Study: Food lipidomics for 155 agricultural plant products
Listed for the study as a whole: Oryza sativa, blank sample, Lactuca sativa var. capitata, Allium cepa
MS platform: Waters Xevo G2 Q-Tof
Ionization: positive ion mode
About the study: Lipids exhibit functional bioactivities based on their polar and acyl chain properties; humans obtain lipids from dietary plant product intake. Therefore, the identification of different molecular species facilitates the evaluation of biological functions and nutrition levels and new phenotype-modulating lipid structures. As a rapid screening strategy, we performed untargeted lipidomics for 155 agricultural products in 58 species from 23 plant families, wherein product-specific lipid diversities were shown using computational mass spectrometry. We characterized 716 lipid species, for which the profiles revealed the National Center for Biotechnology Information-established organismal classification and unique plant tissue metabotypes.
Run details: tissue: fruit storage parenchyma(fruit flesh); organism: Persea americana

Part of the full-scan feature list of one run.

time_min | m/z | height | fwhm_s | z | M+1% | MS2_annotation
5.19 | 337.2734 | 1.5e4 | 12 | - | - |
5.19 | 692.5701 | 9.0e3 | 8 | 1 | 28 |
5.25 | 636.5532 | 2.9e6 | 8 | 1 | 43 | DG 36:3, C39H70O5 [M+NH4]+
5.25 | 619.5271 | 4.2e4 | 8 | 1 | 48 |
5.25 | 601.5164 | 2.5e4 | 8 | 1 | 43 |
5.25 | 640.5656 | 8.0e3 | 6 | - | - |
5.25 | 621.5479 | 5.0e3 | 14 | 1 | 21 |
5.25 | 664.5903 | 4.4e3 | 20 | - | - |
5.25 | 725.4257 | 4.3e3 | 6 | - | - |
5.29 | 641.5111 | 1.5e4 | 8 | 1 | 42 |
5.29 | 679.5933 | 8.5e3 | 10 | - | - |
5.29 | 598.5362 | 4.2e3 | 12 | - | - |
5.32 | 676.5472 | 3.4e5 | 8 | - | - | C41H74NO6+
5.32 | 893.5381 | 2.8e4 | 6 | 1 | 72 |
5.36 | 717.5738 | 1.9e4 | 8 | 1 | 73 | C43H77N2O6+
5.36 | 624.5533 | 1.8e4 | 12 | 1 | 46 |
5.36 | 679.5593 | 6.7e3 | 10 | - | - |
5.36 | 681.5007 | 5.2e3 | 8 | - | - |
5.36 | 690.5618 | 4.5e3 | 8 | - | - |
5.39 | 844.6817 | 4.3e4 | 8 | 1 | 47 | C48H93NO10 [M+H]+
5.42 | 586.5375 | 1.9e5 | 8 | 1 | 40 | DG 32:0, C35H68O5 [M+NH4]+
5.42 | 569.5092 | 1.2e4 | 8 | - | - |
5.45 | 626.5329 | 2.1e5 | 8 | 1 | 43 | C37H72NO6+
5.45 | 667.5578 | 1.3e4 | 12 | - | - |
5.45 | 1181.0557 | 1.3e4 | 8 | - | - |
5.45 | 668.5678 | 9.6e3 | 8 | - | - |
5.49 | 617.5088 | 1.3e4 | 6 | 1 | 42 |
5.49 | 551.5011 | 1.1e4 | 10 | 1 | 49 |
5.52 | 612.5539 | 2.3e6 | 8 | 1 | 39 | DG 34:1, C37H70O5 [M+NH4]+
5.52 | 595.5273 | 8.3e4 | 8 | 1 | 38 | C37H71O5+
5.52 | 313.2730 | 3.9e4 | 10 | - | - |
5.52 | 577.5179 | 3.6e4 | 10 | 1 | 41 |
5.56 | 652.5495 | 7.3e5 | 8 | 1 | 44 | C39H70O6 [M+NH4]+
5.56 | 693.5759 | 1.9e4 | 8 | 1 | 62 |
5.56 | 655.5614 | 1.5e4 | 12 | - | - |
5.60 | 638.5715 | 3.1e6 | 8 | 1 | 44 | DG 36:2, C39H72O5 [M+NH4]+
5.60 | 621.5452 | 6.6e4 | 8 | 1 | 42 | C39H72O5 [M+H]+
5.60 | 339.2889 | 5.9e4 | 10 | 1 | 24 |
5.60 | 638.8467 | 1.5e4 | 6 | - | - |
5.63 | 603.5352 | 2.6e4 | 12 | 1 | 45 |
